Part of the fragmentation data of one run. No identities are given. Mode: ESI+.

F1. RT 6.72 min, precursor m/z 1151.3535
782.5666 (100) | 760.5862 (89) | 1151.3684 (49) | 761.5914 (20)
783.5744 (17) | 723.4955 (11) | 184.0733 (6) | 599.5114 (2)
758.1483 (2)

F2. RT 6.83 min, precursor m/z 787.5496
184.0717 (100) | 185.0739 (39) | 785.0916 (26) | 124.9992 (10)
184.9608 (7) | 525.3734 (6) | 184.8551 (5) | 86.0972 (4)
524.3707 (4) | 604.5355 (4) | 503.3311 (2)

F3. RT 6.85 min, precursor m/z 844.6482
786.6013 (100) | 844.6506 (27) | 184.0736 (11)

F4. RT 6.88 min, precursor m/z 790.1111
184.0730 (100) | 185.0759 (43) | 186.0768 (34) | 187.0801 (6)
605.5488 (5) | 124.9992 (4) | 787.0865 (3) | 786.6039 (2)

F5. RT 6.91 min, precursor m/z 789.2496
184.0728 (100) | 185.0758 (40) | 186.0770 (26) | 787.0911 (5)
124.9989 (3) | 187.0807 (3)

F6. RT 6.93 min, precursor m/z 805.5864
805.5750 (100) | 184.0724 (8) | 506.3564 (8) | 502.3270 (7)
746.5195 (4) | 663.4440 (3) | 603.5292 (2) | 185.0759 (2)
507.3567 (2) | 786.6005 (2) | 603.5535 (2) | 622.5561 (2)
746.5717 (1) | 504.3514 (1) | 787.6822 (1) | 718.5732 (1)
765.4899 (1) | 622.4986 (1)

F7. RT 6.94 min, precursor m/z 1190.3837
1190.3730 (100) | 808.5857 (82) | 786.6020 (79) | 787.6086 (25)
749.5112 (7) | 809.5970 (7) | 788.6176 (5) | 836.6308 (4)
184.0683 (4) | 787.5637 (2) | 782.5528 (2) | 810.6301 (2)
809.5699 (2) | 184.0796 (2)

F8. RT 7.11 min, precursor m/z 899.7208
812.6183 (100) | 184.0731 (8) | 817.5955 (4) | 841.6377 (4)

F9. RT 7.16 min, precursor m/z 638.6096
638.6122 (100) | 621.3149 (38) | 283.2673 (15) | 311.2934 (12)
509.1781 (9) | 565.2351 (6) | 565.2674 (5) | 223.0570 (5)
509.2034 (4) | 453.1218 (4) | 335.1734 (3) | 621.4153 (3)
621.3854 (1) | 565.3630 (1) | 215.1422 (1)

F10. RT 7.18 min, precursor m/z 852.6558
852.6450 (100) | 794.6030 (90) | 184.0727 (14) | 574.5120 (14)
574.5414 (4) | 185.0796 (3) | 784.5832 (2) | 822.6158 (2)
792.5508 (2) | 764.5902 (2)

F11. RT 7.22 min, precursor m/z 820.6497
762.6017 (100) | 184.0730 (39) | 761.5380 (4)

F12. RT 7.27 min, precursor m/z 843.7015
785.6539 (100) | 184.0730 (18) | 787.6058 (9)

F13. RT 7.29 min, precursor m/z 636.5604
636.5512 (100) | 601.5089 (81) | 619.5195 (59) | 338.2772 (35)
339.2817 (27) | 337.2730 (22) | 340.2929 (10) | 336.2633 (6)
341.2960 (6) | 335.2650 (2) | 264.2525 (2)

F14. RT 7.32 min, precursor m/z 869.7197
811.6701 (100) | 869.7208 (20) | 184.0721 (14)

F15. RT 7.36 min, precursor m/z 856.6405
856.6434 (100) | 184.0724 (13) | 798.6340 (12)

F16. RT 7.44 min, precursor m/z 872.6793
814.6332 (100) | 872.6665 (55) | 184.0727 (11)

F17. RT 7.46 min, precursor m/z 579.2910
301.1388 (100) | 579.2943 (17) | 300.1899 (3)

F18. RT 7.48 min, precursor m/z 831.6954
831.6878 (100) | 773.6507 (23) | 184.0730 (21) | 813.6690 (1)
185.0758 (1) | 465.3477 (1)

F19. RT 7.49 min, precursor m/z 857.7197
799.6565 (100) | 184.0727 (14) | 798.6360 (3)

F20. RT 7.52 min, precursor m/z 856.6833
798.6371 (100) | 796.6415 (15) | 184.0732 (14) | 821.6879 (3)
797.5065 (3) | 791.5447 (3) | 797.6260 (2) | 771.6157 (2)
798.5671 (2)

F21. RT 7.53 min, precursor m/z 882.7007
824.6469 (100) | 822.6541 (12) | 184.0732 (7) | 823.6125 (2)
763.5897 (2)

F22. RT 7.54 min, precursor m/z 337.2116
59.0629 (100) | 279.0934 (5) | 95.0821 (3)

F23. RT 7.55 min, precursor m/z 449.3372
449.3356 (100) | 59.0628 (63) | 419.3111 (32) | 419.8176 (15)
410.3181 (11) | 162.9456 (7) | 222.0196 (7) | 262.2573 (3)
420.3113 (3) | 419.3452 (3)

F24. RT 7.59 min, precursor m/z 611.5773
576.5073 (100) | 314.2765 (23) | 338.2766 (23) | 313.2751 (21)
337.2724 (19) | 594.5167 (6) | 340.2920 (5) | 339.2919 (4)
311.2575 (4) | 312.2616 (3) | 575.5044 (2)

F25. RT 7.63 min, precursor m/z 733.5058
71.0624 (100) | 184.0783 (94) | 592.5594 (41) | 340.2805 (35)
340.3009 (23) | 394.2897 (17)

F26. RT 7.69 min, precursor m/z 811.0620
751.5818 (100) | 627.5870 (59) | 752.5856 (12) | 626.5832 (10)
184.0728 (10) | 750.5782 (7) | 628.5920 (5)

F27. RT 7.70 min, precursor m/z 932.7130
874.6733 (100) | 814.6913 (13) | 184.0725 (10) | 872.5969 (4)

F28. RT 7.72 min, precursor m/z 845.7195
787.6710 (100) | 845.7194 (25) | 184.0735 (16)

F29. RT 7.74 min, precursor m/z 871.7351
813.6862 (100) | 871.7404 (20) | 184.0737 (14)

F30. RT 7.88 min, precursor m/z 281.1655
151.0278 (100) | 150.0260 (86) | 149.0224 (60) | 281.1649 (21)
207.0899 (15) | 206.0870 (6) | 122.0309 (4) | 121.0284 (4)
123.0343 (4) | 205.0851 (3)

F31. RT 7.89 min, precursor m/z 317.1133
317.1158 (100) | 256.9617 (12) | 88.1140 (3) | 300.2428 (2)
285.0948 (2) | 256.9992 (2) | 98.9738 (2) | 264.2368 (2)
128.1090 (1) | 102.0936 (1) | 102.1235 (1)

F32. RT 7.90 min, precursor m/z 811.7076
793.6738 (100) | 631.6177 (41) | 752.5890 (40) | 628.5967 (16)
264.2668 (15) | 184.0726 (13) | 613.6085 (11) | 265.2718 (9)
649.6310 (6) | 630.6171 (5) | 601.6060 (2) | 615.6235 (2)

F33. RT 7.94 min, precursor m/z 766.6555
766.6539 (100) | 264.2682 (17) | 749.5106 (8) | 707.4976 (6)
184.0694 (6) | 236.2383 (5) | 664.4514 (4) | 586.5828 (3)
625.5206 (3) | 581.5674 (3) | 580.5229 (3) | 102.1273 (3)
604.5934 (2) | 252.2644 (2) | 574.5844 (1)

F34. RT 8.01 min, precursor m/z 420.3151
420.3185 (100) | 325.0413 (41) | 411.3282 (26) | 403.2356 (26)
385.3354 (26) | 150.0269 (14) | 403.3607 (13) | 162.9475 (12)
411.3077 (12) | 312.9977 (12) | 302.1446 (11) | 325.0227 (9)
367.3285 (3) | 149.0127 (2) | 85.1010 (1)

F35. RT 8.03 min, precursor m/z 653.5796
653.5737 (100) | 59.0637 (34) | 635.5969 (17) | 618.5824 (13)
635.6283 (9) | 286.2814 (4) | 355.2883 (3) | 534.4800 (3)
356.2827 (2) | 88.1124 (2) | 301.1738 (2) | 565.5608 (1)
548.4726 (1)

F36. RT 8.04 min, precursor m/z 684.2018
684.2045 (100) | 429.0891 (21) | 341.0174 (15) | 355.0709 (10)
221.0838 (4) | 281.0521 (3) | 207.0289 (2) | 266.9967 (2)
400.9803 (2) | 147.0642 (1) | 295.1060 (1) | 667.4998 (1)
666.6195 (1) | 667.4615 (1) | 682.0204 (1) | 474.9984 (1)
666.6429 (1) | 369.3669 (1)

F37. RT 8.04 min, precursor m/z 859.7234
801.6848 (100) | 184.0735 (17) | 800.6013 (3) | 799.4775 (3)
836.6879 (2)

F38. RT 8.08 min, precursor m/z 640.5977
605.5417 (100) | 340.2923 (29) | 341.2960 (21) | 339.2894 (16)
623.5527 (7) | 342.3097 (3) | 604.5357 (3) | 338.2772 (2)
343.3110 (2) | 603.5356 (2)

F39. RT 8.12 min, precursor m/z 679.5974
59.0625 (100) | 603.5902 (13) | 663.4388 (11) | 581.5441 (10)
661.6113 (5)

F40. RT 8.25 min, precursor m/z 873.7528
815.6996 (100) | 873.7527 (23) | 184.0730 (12)

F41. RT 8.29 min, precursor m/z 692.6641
692.6640 (100) | 414.2694 (19) | 413.2641 (12) | 301.1398 (7)
59.0630 (7) | 302.1463 (4) | 616.5989 (3) | 674.6388 (1)
690.4453 (1) | 262.2570 (1) | 675.5182 (1)

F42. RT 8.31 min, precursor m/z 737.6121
737.6103 (100) | 579.5253 (12) | 579.5532 (11) | 702.5807 (10)
59.0626 (9) | 684.5714 (8) | 677.4773 (4) | 88.1165 (3)
617.6136 (3) | 661.6273 (3) | 616.5933 (3) | 102.1277 (3)
634.5907 (2) | 619.5179 (2) | 347.2609 (2) | 74.0952 (2)
103.0904 (2) | 467.1822 (2)

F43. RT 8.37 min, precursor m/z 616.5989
616.5953 (100) | 581.5402 (37) | 262.2518 (21) | 314.2811 (7)
598.5956 (6) | 342.3081 (6) | 599.5571 (6) | 313.2701 (6)
343.3092 (5) | 250.2544 (5) | 280.2703 (5) | 327.2820 (3)
283.2667 (3) | 580.5286 (2) | 579.5394 (2) | 341.3093 (2)
328.2957 (2) | 315.2859 (2)

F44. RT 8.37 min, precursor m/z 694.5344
579.5342 (100) | 694.5398 (24) | 407.2536 (2)

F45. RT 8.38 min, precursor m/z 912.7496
854.6984 (100) | 852.7094 (13) | 184.0741 (7) | 852.6542 (4)
853.6752 (4) | 793.6277 (3) | 492.3792 (2)

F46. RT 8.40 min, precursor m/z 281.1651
151.0276 (100) | 150.0261 (80) | 149.0222 (65) | 281.1636 (26)
207.0913 (20) | 206.0910 (8) | 121.0281 (4) | 122.0290 (3)
123.0362 (3) | 205.0864 (3)

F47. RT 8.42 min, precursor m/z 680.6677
680.6657 (100) | 663.4518 (57) | 607.3884 (20) | 59.0626 (12)
551.3281 (12) | 495.2655 (12) | 604.6044 (4) | 439.2039 (3)
264.2650 (1) | 662.6508 (1)

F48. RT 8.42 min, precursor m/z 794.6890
794.6791 (100) | 264.2669 (16) | 184.0709 (5) | 495.3946 (4)
132.1367 (4) | 735.5193 (3) | 605.5311 (3) | 645.5439 (3)
614.6115 (2) | 282.2825 (2) | 493.3960 (2) | 494.3944 (2)
368.4061 (1) | 644.6147 (1) | 733.3658 (1) | 632.6284 (1)
734.5333 (1) | 88.1156 (1)

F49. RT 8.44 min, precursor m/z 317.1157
317.1167 (100) | 256.9604 (8) | 299.2311 (6) | 282.1260 (5)
196.9084 (4) | 214.9506 (2) | 128.9490 (2) | 111.0414 (1)
98.9738 (1)

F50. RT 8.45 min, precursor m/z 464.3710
464.3680 (100) | 74.0978 (47) | 429.3539 (14) | 447.1099 (13)
434.3416 (8) | 205.0791 (3) | 207.0312 (2) | 447.1315 (2)
429.0688 (2) | 264.2574 (1)

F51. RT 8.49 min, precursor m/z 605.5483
605.5477 (100) | 236.2372 (32) | 265.2718 (26) | 237.2425 (20)
587.5964 (20) | 264.2659 (17) | 335.1775 (5) | 250.2470 (5)
283.2804 (4) | 575.5812 (4) | 282.2700 (4) | 255.2481 (3)
251.2589 (3) | 271.2102 (3) | 437.1338 (3) | 254.2396 (3)
223.0551 (2) | 224.2359 (2)

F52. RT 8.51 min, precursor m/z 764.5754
764.5693 (100) | 579.5364 (15) | 102.1282 (8) | 282.2787 (3)
663.4545 (2) | 607.3821 (2) | 385.2689 (1) | 385.2528 (1)
101.1047 (1) | 746.7356 (1) | 343.0181 (1) | 59.0644 (1)
705.4787 (1) | 306.2802 (1) | 433.0886 (1) | 432.0846 (1)
417.0352 (1) | 185.0789 (1)

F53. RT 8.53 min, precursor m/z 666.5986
631.5667 (100) | 666.6081 (57) | 367.3235 (31) | 339.2889 (22)
648.6279 (9) | 369.3412 (9) | 649.5745 (7) | 648.6492 (6)
59.0621 (4) | 497.2598 (4) | 498.2852 (4) | 607.6357 (4)
649.5452 (3) | 631.6196 (3) | 341.3037 (3) | 631.6952 (3)
630.6261 (3) | 337.2801 (3)

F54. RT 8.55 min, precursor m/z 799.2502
799.2405 (100) | 184.0701 (19) | 392.2879 (14) | 391.2753 (9)
391.2935 (5) | 59.0630 (5) | 636.5912 (4) | 338.2812 (3)
149.0222 (3) | 279.1705 (2) | 781.6863 (2) | 462.3673 (2)
167.0376 (2) | 337.2677 (1) | 797.1250 (1) | 670.6228 (1)
671.6137 (1) | 650.6129 (1)

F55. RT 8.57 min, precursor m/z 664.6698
664.6691 (100) | 646.6415 (26) | 608.3913 (14) | 552.3311 (10)
496.2699 (9) | 59.0621 (8) | 279.2893 (5) | 278.2843 (3)
495.2664 (3) | 440.2043 (3) | 628.6343 (3) | 551.3302 (2)
629.5366 (2) | 280.2897 (2) | 439.2134 (2) | 606.6224 (1)
607.4086 (1) | 647.6673 (1)

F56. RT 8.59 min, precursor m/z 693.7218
693.7200 (100) | 88.1127 (22) | 414.2711 (21) | 415.2713 (17)
413.2673 (10) | 606.6196 (10) | 579.5411 (9) | 658.5836 (8)
658.6168 (5) | 302.1442 (4) | 301.1372 (4) | 675.6382 (4)
303.1499 (3) | 396.3627 (3) | 658.5510 (3) | 631.6207 (3)
676.5757 (2) | 266.2810 (2)

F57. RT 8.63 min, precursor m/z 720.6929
720.6993 (100) | 579.5356 (15) | 59.0625 (5) | 88.1129 (2)
644.6388 (1) | 184.0746 (1) | 703.5827 (1) | 644.6149 (1)
662.6452 (1) | 633.6565 (1) | 369.3656 (1) | 718.4302 (1)
335.2260 (1) | 626.6381 (1) | 632.6364 (1) | 633.6306 (1)
614.6273 (1) | 369.3489 (1)

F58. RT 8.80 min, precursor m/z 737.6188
737.6100 (100) | 88.1129 (21) | 632.6348 (19) | 579.5369 (8)
702.5715 (5) | 650.6362 (4) | 650.6564 (3) | 638.6562 (2)
720.6747 (2) | 702.6039 (2) | 650.6725 (2) | 59.0623 (2)
74.1003 (2) | 720.5251 (2) | 677.4714 (1) | 59.0665 (1)
414.2753 (1) | 720.6024 (1)

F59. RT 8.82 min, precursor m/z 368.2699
88.1133 (100) | 89.1163 (43) | 90.1191 (11) | 102.0906 (10)
323.3067 (9) | 333.2783 (8) | 102.1284 (5) | 266.9818 (3)
199.9795 (3)

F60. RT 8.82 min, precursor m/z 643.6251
608.5683 (100) | 643.6182 (57) | 342.3086 (16) | 341.3074 (14)
606.6043 (2)

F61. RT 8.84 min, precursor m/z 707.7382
707.7326 (100) | 88.1134 (16) | 429.2333 (15) | 690.7326 (14)
429.2503 (9) | 317.1077 (6) | 672.4141 (6) | 667.2434 (6)
689.6721 (5) | 690.6943 (4) | 690.7660 (4) | 369.3582 (3)
648.5454 (3) | 647.5573 (3) | 630.5419 (3) | 690.5964 (3)
689.6480 (2) | 672.5861 (2)

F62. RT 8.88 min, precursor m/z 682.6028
665.4606 (100) | 385.3475 (41) | 609.4014 (24) | 664.6564 (22)
553.3312 (16) | 367.3360 (12) | 383.3175 (12) | 672.6278 (10)
577.5114 (10) | 496.2711 (8) | 409.3331 (7) | 369.3469 (6)
552.3297 (6) | 608.3980 (6) | 664.6844 (6) | 497.2734 (5)
647.5823 (5) | 646.6531 (5)

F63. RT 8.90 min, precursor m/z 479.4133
88.1125 (100) | 89.1159 (23)

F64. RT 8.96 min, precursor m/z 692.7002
692.7031 (100) | 414.2697 (21) | 413.2677 (16) | 59.0622 (9)
301.1416 (7) | 302.1432 (5) | 657.5798 (1) | 634.6415 (1)
634.6623 (1) | 339.2821 (1)

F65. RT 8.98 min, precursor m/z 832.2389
832.2406 (100) | 355.0707 (17) | 281.0500 (5) | 503.1084 (3)
429.0901 (3) | 221.0848 (3) | 415.0398 (2) | 341.0158 (2)
773.5089 (2) | 649.5219 (2) | 184.0741 (1) | 266.9992 (1)
400.9858 (1) | 207.0326 (1) | 326.9684 (1) | 577.1147 (1)
147.0651 (1) | 815.2108 (1)

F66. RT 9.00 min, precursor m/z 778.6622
778.6516 (100) | 743.6198 (79) | 473.3282 (25) | 761.6311 (16)
221.0483 (11) | 725.6115 (6) | 461.3008 (6) | 686.6439 (5)
718.4893 (4) | 713.5590 (4) | 116.1447 (3) | 491.3458 (3)
701.5922 (3) | 677.6323 (3) | 193.0174 (3) | 579.5287 (3)
617.1865 (3) | 731.5755 (3)

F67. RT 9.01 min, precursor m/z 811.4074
811.4054 (100) | 709.3773 (29) | 184.0722 (16) | 751.6399 (2)
752.5522 (2) | 185.0785 (2) | 794.5258 (1) | 751.6084 (1)

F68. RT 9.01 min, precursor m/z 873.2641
873.2664 (100) | 786.5999 (46) | 184.0741 (13) | 576.5095 (7)
575.4799 (5) | 59.0618 (5) | 815.6609 (4) | 575.5193 (4)
813.4442 (4) | 578.5239 (4) | 576.4453 (4) | 856.7081 (4)
856.7498 (3) | 602.5075 (3) | 813.5897 (3) | 574.4708 (3)
686.6509 (3) | 185.0719 (2)

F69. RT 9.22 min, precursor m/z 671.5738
671.5813 (100) | 369.3538 (45) | 636.5992 (14) | 393.2976 (5)
303.2318 (4) | 367.3382 (3) | 147.1172 (3) | 285.2365 (2)
243.2101 (2) | 398.3729 (1) | 559.4572 (1) | 301.1404 (1)
411.3912 (1) | 161.1311 (1) | 397.3687 (1) | 135.1187 (1)
257.2222 (1) | 205.1960 (1)

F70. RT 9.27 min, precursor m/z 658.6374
658.6469 (100) | 640.6305 (91) | 360.3499 (14)

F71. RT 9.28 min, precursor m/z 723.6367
723.6387 (100) | 88.1125 (26) | 663.4567 (25) | 636.6677 (13)
607.3932 (7) | 59.0625 (6) | 688.6276 (4) | 495.2658 (3)
688.6997 (3) | 551.3248 (2) | 721.4785 (1) | 618.6467 (1)
268.3012 (1) | 551.3488 (1) | 591.3870 (1) | 706.6975 (1)
681.6368 (1) | 665.6665 (1)

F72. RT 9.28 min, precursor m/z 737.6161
737.6257 (100) | 102.1286 (12) | 636.6663 (10) | 578.5223 (7)
702.5835 (6) | 684.5673 (4) | 579.5383 (4) | 59.0616 (4)
440.3825 (4) | 576.5103 (4) | 466.3965 (4) | 550.5084 (3)
702.6231 (3) | 438.3658 (3) | 432.2834 (3) | 550.4793 (3)
178.9990 (3) | 464.3666 (2)

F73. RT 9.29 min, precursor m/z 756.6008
756.6024 (100) | 696.5898 (24) | 337.2422 (17) | 184.0721 (3)
397.2951 (2) | 355.2516 (2) | 502.5045 (2) | 264.2692 (1)
551.5156 (1) | 360.3432 (1) | 721.6301 (1) | 696.6478 (1)
633.5589 (1) | 262.2474 (1) | 416.3092 (1)

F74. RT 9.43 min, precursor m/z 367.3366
88.1134 (100) | 89.1163 (34) | 367.3361 (33) | 322.3084 (3)

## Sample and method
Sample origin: Homo sapiens
This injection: clinical group: Normoglycemic; material: plasma; neuropathy: Neuropathy; method: reversed-phase LC-MS QTOF positive mode
Title: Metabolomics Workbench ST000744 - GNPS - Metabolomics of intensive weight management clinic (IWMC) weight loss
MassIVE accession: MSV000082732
